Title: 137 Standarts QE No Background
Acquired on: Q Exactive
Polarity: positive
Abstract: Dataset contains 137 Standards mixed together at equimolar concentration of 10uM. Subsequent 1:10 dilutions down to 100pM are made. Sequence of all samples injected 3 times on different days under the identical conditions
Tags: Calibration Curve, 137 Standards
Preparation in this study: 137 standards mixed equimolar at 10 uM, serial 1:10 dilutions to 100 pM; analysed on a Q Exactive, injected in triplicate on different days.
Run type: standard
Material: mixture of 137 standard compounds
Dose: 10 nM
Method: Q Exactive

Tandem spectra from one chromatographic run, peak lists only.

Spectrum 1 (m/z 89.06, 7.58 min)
mz: 77.9993 87.0045
abundance: 260 1000

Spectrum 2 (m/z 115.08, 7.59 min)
mz: 79.0546 87.0448 90.9484 97.0284 97.0652
abundance: 40 37 38 66 1000

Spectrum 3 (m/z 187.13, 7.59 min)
mz: 83.0861 88.0221 116.9520 117.9598 118.9677 119.9752 141.0386 141.9834 142.0682 163.9647 187.1265
abundance: 213 1000 405 115 121 443 60 87 101 109 833

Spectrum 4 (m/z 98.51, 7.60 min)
mz: 77.9994 79.0549 81.0706 87.0046 90.9481 96.0098
abundance: 142 27 181 1000 92 95

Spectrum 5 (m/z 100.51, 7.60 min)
mz: 79.9972 82.0737 83.0497 83.0861 89.0025 98.0077
abundance: 22 24 364 301 1000 344

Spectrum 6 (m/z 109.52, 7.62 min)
mz: 77.9993 81.0703 85.0075 86.0069 87.0046 96.0095
abundance: 202 34 41 75 1000 66

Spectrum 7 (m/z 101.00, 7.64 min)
mz: 75.9980 83.0496 83.0857 84.0893 89.0024 90.0015 98.0076
abundance: 24 1000 24 47 662 126 239

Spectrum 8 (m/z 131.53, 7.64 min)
mz: 78.9996 86.0972 88.0047 90.9039 97.0099 103.9558 113.9641 115.9644 116.9721 121.9665
abundance: 77 62 1000 92 383 21 28 220 57 166

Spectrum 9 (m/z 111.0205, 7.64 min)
mz: 78.9996 87.0046 88.0048 93.0703 97.0100
abundance: 30 29 1000 27 512

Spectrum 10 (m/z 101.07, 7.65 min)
mz: 83.0497 83.0860 84.0895 89.0024 90.0012 98.0076 99.0062 101.0714
abundance: 1000 31 44 404 130 194 62 738

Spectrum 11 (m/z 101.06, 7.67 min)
mz: 83.0497 84.0895 89.0025 90.0013 98.0077 99.0064 101.0603
abundance: 1000 35 444 176 173 32 472

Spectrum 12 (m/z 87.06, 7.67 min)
mz: 75.0819 85.0074
abundance: 824 1000

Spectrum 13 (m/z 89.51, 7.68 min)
mz: 77.9993 87.0046
abundance: 241 1000

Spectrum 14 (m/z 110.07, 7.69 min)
mz: 77.9993 85.0073 87.0046 96.0099 110.0716
abundance: 244 64 1000 49 274

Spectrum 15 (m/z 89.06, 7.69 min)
mz: 77.9993 87.0046
abundance: 249 1000

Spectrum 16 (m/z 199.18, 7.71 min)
mz: 83.0859 97.1018 100.0762 111.1172 199.1805
abundance: 183 58 452 656 1000

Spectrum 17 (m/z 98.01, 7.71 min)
mz: 77.9995 87.0046 90.9482 96.0098
abundance: 142 1000 47 75

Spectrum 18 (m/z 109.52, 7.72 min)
mz: 77.9994 81.0703 85.0074 86.0068 87.0046 96.0095
abundance: 198 31 43 69 1000 64

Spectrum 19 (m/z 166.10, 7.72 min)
mz: 84.0449 84.0500 99.0972 115.9645 120.0816 124.0872 125.0711 138.0807 142.9666 166.0974
abundance: 51 23 23 162 21 1000 95 49 148 541

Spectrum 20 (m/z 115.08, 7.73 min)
mz: 79.0546 91.9489 97.0652 111.9507
abundance: 51 64 1000 44

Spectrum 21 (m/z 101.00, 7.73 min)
mz: 83.0496 84.0895 89.0024 90.0010 98.0074
abundance: 1000 28 617 53 299

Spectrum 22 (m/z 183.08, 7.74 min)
mz: 85.1018 105.0338 113.9640 114.9489 131.9740 137.9643 141.9588 155.9747 159.9688 177.9560 183.0806
abundance: 48 1000 316 27 61 40 111 127 48 71 343

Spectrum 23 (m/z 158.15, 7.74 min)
mz: 81.9537 102.0918 114.8959 116.0459 158.1540
abundance: 30 197 34 40 1000

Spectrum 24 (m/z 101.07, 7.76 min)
mz: 83.0497 84.0894 89.0025 90.0011 98.0076 99.0065 101.0713
abundance: 1000 52 396 198 186 31 864

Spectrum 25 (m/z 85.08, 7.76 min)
mz: 85.0290 85.0403 85.0655 85.0765
abundance: 221 245 366 1000

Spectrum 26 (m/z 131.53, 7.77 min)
mz: 78.9995 86.0970 88.0048 90.9038 97.0099 100.0147 113.9639 115.9644 121.9663
abundance: 25 41 1000 75 307 38 23 199 119

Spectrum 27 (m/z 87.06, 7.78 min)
mz: 76.0415 85.0073
abundance: 514 1000

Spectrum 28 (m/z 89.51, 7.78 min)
mz: 75.4966 77.9994 87.0046 87.5055
abundance: 56 267 1000 28

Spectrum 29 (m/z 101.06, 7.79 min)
mz: 83.0497 84.0895 89.0025 90.0012 98.0077 99.0066 101.0604
abundance: 1000 62 499 79 209 56 644

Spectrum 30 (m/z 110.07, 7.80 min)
mz: 77.9994 85.0074 87.0046 90.9483 96.0098 110.0716
abundance: 220 54 1000 31 62 224

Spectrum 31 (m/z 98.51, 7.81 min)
mz: 77.9993 81.0705 87.0046 90.9483 96.0099
abundance: 131 156 1000 70 62

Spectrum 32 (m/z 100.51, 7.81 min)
mz: 79.9971 82.0739 83.0497 83.0861 88.0047 89.0025 98.0076
abundance: 22 37 277 245 35 1000 378

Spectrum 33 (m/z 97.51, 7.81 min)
mz: 86.0069
abundance: 1000

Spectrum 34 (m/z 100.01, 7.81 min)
mz: 82.0738 83.0862 88.0048 89.0025 97.0101 98.0077
abundance: 69 667 1000 616 414 216

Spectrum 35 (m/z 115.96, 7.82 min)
mz: 75.0266 92.9486 93.0373 98.0681
abundance: 456 1000 601 85

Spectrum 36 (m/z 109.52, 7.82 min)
mz: 77.9994 81.0704 85.0074 86.0069 87.0046 90.9481 96.0098
abundance: 264 28 50 53 1000 36 69

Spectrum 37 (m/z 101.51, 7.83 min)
mz: 79.0185 83.0497 84.0531 84.0895 84.8753 90.0013 99.0062
abundance: 77 1000 58 73 59 667 134

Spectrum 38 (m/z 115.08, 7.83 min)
mz: 90.9480 91.9486 97.0652
abundance: 53 75 1000

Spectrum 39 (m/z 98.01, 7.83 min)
mz: 77.9994 86.0070 87.0046 90.9482 96.0098
abundance: 154 113 1000 139 29

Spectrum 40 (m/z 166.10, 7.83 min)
mz: 84.0447 113.0133 115.9645 124.0871 125.0707 138.0811 142.9669 166.0977
abundance: 36 21 192 1000 102 43 216 570

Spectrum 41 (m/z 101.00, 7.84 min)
mz: 79.9977 83.0497 89.0025 90.0013 98.0074
abundance: 26 1000 768 51 215

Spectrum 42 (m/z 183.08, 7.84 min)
mz: 85.1018 95.0861 97.9693 105.0339 113.9640 131.9744 137.9643 141.9588 155.9748 159.9695 177.9563 183.0804
abundance: 45 39 20 1000 349 64 38 118 135 54 77 280

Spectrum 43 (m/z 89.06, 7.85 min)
mz: 77.9993 87.0046
abundance: 231 1000

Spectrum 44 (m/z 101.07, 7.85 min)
mz: 83.0497 83.0860 84.0898 89.0024 90.0012 98.0077 99.0066 101.0714
abundance: 984 34 31 606 206 278 49 1000

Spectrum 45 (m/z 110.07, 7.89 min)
mz: 77.9994 85.0074 87.0046 90.9483 96.0097 110.0716
abundance: 232 44 1000 36 52 358

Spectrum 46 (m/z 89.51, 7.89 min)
mz: 75.4966 77.9994 87.0046 87.5057
abundance: 55 244 1000 26

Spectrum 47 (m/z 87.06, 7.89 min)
mz: 85.0071
abundance: 1000

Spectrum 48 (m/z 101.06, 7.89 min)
mz: 83.0497 84.0898 89.0025 90.0013 98.0077 99.0063 101.0604
abundance: 1000 31 452 201 186 56 502

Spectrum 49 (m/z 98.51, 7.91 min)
mz: 77.9993 81.0705 87.0046 90.9481 96.0099
abundance: 140 114 1000 80 126

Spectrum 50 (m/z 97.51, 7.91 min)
mz: 77.0018 79.0546 86.0069
abundance: 233 139 1000

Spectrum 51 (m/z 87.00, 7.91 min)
mz: 87.0046 87.0447 87.0559 87.0922
abundance: 22 416 336 1000

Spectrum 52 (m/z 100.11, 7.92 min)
mz: 79.9971 82.0739 83.0861 88.0048 89.0025 95.0022 97.0101 98.0077 100.1125
abundance: 35 48 757 468 1000 25 150 376 325

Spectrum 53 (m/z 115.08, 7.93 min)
mz: 97.0652
abundance: 1000

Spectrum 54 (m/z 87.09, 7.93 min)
mz: 76.9708 85.0078 87.0922
abundance: 44 83 1000

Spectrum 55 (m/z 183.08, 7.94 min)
mz: 85.1017 105.0339 113.9640 114.9485 131.9744 137.9641 141.9585 155.9747 159.9691 177.9568 183.0804
abundance: 39 1000 329 33 69 36 124 123 66 67 350

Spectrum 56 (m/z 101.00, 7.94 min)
mz: 83.0497 84.0453 84.0893 89.0025 90.0012 93.1181 98.0077 99.0067
abundance: 1000 46 39 786 130 28 288 41

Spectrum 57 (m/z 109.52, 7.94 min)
mz: 77.9993 85.0074 86.0068 87.0046 96.0098
abundance: 188 46 60 1000 45

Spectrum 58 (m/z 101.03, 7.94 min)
mz: 83.0497 83.0863 84.0816 84.0895 85.0312 89.0024 90.0012 91.9975 98.0077 99.0065
abundance: 1000 26 26 48 29 519 140 30 178 53

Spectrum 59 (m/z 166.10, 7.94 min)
mz: 84.0451 115.9646 124.0871 125.0711 138.0804 142.9672 166.0976
abundance: 84 168 1000 108 38 180 617

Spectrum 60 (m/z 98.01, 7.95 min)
mz: 77.9994 86.0068 87.0046 90.9484 96.0099
abundance: 132 36 1000 100 36

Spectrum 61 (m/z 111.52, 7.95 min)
mz: 78.9994 88.0047 89.0025 93.0705 97.0100 98.0076
abundance: 40 1000 469 21 345 185

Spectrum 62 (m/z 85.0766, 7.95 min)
mz: 75.2559 85.0766
abundance: 20 1000

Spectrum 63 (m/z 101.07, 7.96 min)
mz: 79.9973 83.0497 83.0863 84.0451 84.0896 89.0026 90.0014 98.0076 99.0064 101.0713
abundance: 23 660 23 35 32 361 163 109 23 1000

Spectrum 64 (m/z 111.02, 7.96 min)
mz: 78.9994 88.0048 93.0702 97.0100
abundance: 47 1000 25 357

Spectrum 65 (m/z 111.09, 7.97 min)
mz: 78.9993 88.0047 93.0704 97.0099 111.0920
abundance: 46 1000 22 399 229

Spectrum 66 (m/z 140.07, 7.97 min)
mz: 76.9865 98.0717 98.9619 99.0557 111.9684 114.0893 116.9722 122.0714 123.0924 129.9794 140.0683
abundance: 14 167 15 24 32 31 308 69 14 12 1000

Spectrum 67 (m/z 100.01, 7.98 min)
mz: 78.9993 79.9972 82.0739 83.0861 88.0047 89.0024 97.0100 98.0077
abundance: 30 26 34 561 1000 634 351 231

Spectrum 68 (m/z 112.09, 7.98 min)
mz: 79.9972 85.0768 88.0047 89.0024 95.0609 98.0077 112.0873
abundance: 27 44 52 1000 24 379 705

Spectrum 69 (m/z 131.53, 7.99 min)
mz: 78.9996 86.0970 88.0047 90.9039 97.0099 113.9641 115.9643 116.9720 121.9664
abundance: 61 69 1000 71 330 23 209 48 165

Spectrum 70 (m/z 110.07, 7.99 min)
mz: 77.9994 85.0073 87.0046 90.9482 96.0098 110.0716
abundance: 136 30 1000 32 89 551

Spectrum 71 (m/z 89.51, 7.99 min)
mz: 75.4967 77.9994 87.0046 87.5060
abundance: 72 260 1000 29

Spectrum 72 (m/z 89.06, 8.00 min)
mz: 77.9994 87.0046
abundance: 236 1000

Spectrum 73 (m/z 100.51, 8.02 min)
mz: 83.0497 83.0861 88.0044 89.0025 98.0077
abundance: 249 382 27 1000 400

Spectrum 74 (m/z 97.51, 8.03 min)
mz: 77.0018 79.0550 86.0069
abundance: 253 224 1000

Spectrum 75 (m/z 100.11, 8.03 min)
mz: 76.9338 79.9971 82.0738 83.0861 85.0401 88.0048 89.0025 97.0101 98.0076 100.1125
abundance: 28 21 44 791 26 503 1000 157 337 354

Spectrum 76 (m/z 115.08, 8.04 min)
mz: 79.0548 94.9551 97.0653 97.9029
abundance: 48 50 1000 54

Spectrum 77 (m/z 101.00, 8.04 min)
mz: 76.9333 83.0498 84.0452 84.0894 89.0025 90.0014 98.0078 99.0063
abundance: 28 1000 27 49 877 131 355 28

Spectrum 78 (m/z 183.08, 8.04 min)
mz: 90.9481 105.0339 113.9640 114.9484 131.9745 132.9590 141.9585 155.9747 159.9693 177.9565 183.0805
abundance: 22 1000 409 22 51 47 143 152 63 95 321

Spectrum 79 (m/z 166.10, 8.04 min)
mz: 84.0449 115.9642 124.0871 125.0717 133.9743 138.0808 142.9667 148.0867 166.0974
abundance: 61 163 1000 123 26 34 198 29 495

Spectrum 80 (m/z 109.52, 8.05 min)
mz: 77.9993 85.0072 86.0072 87.0046 90.9482 96.0097
abundance: 278 79 49 1000 21 68

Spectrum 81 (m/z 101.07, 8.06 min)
mz: 83.0497 84.0893 89.0024 90.0012 98.0077 101.0713
abundance: 744 39 438 100 141 1000

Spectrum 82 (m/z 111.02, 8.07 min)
mz: 78.9994 87.0047 88.0047 97.0099
abundance: 41 30 1000 396

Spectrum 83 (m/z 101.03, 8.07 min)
mz: 83.0498 84.0894 89.0025 90.0013 98.0078 99.0064
abundance: 1000 61 495 163 78 123

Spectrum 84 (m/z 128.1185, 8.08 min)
mz: 83.0861 84.0562 85.0766 86.0605 111.0920 128.1183
abundance: 86 33 217 22 1000 171

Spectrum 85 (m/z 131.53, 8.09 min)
mz: 86.0970 88.0048 90.9037 97.0100 104.1076 115.9644 121.9664
abundance: 127 1000 178 353 26 176 333

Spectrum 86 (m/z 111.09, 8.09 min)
mz: 78.9995 88.0047 93.0703 97.0099 111.0919
abundance: 42 1000 21 325 393

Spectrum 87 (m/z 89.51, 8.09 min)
mz: 75.4967 77.9993 87.0046 87.5060
abundance: 51 219 1000 23

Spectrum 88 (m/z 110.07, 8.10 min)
mz: 77.9994 85.0073 87.0046 90.9482 93.0453 96.0098 110.0716
abundance: 214 60 1000 28 25 69 811

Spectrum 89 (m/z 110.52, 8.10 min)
mz: 77.9993 78.9995 85.0075 87.0046 88.0048 90.9482 96.0099 97.0100
abundance: 184 49 38 1000 950 32 36 300

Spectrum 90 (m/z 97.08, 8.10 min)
mz: 77.0015 79.0549 80.0499 82.0534 86.0067 97.0764
abundance: 16 29 30 16 55 1000

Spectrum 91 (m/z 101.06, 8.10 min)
mz: 83.0497 84.0896 89.0026 90.0013 98.0079 99.0063 101.0606
abundance: 1000 67 454 150 142 58 545
